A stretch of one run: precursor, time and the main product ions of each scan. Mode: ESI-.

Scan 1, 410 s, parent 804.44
126.91(523) 238.75(341) 402.83(418) 402.85(375) 404.84(567) 482.75(999) 484.75(523) 550.67(485)
642.59(403) 644.61(336)

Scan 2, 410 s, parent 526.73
126.90(999) 172.84(177)

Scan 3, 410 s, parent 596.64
126.91(999) 286.74(470) 410.34(481) 433.74(470)

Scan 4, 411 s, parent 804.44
126.91(779) 402.84(387) 404.84(521) 406.84(419) 411.21(301) 444.78(381) 482.76(999) 484.75(483)
562.67(360) 642.59(328)

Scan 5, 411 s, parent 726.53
126.90(690) 388.81(526) 390.81(280) 402.85(612) 404.84(999) 406.84(457) 482.77(208) 484.77(448)
486.77(379) 564.68(311)

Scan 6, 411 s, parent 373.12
311.17(999)

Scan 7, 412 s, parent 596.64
126.90(999) 172.84(495) 530.97(395)

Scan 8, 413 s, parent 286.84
287.22(739) 287.22(999)

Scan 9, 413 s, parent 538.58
126.91(999) 214.84(333)

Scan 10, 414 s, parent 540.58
126.91(999) 216.84(704) 333.20(688)

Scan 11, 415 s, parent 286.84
227.20(233) 241.22(242) 287.22(999)

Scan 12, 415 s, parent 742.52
126.91(999) 280.91(220) 282.91(440) 296.95(269) 298.93(199) 360.84(269) 376.85(446) 458.78(226)
522.68(204) 616.61(210)

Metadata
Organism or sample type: Asparagopsis taxiformis
Mass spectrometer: Bruker timsTOF
Sample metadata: material: gametophyte thalli; sampling year: 2021; time: Fall; fractiontype: D'; chromatography: Reversed phase; Phenomenex Kinetex C18 (50 x 2.1mm,1.7um); site: Shikmona
Project: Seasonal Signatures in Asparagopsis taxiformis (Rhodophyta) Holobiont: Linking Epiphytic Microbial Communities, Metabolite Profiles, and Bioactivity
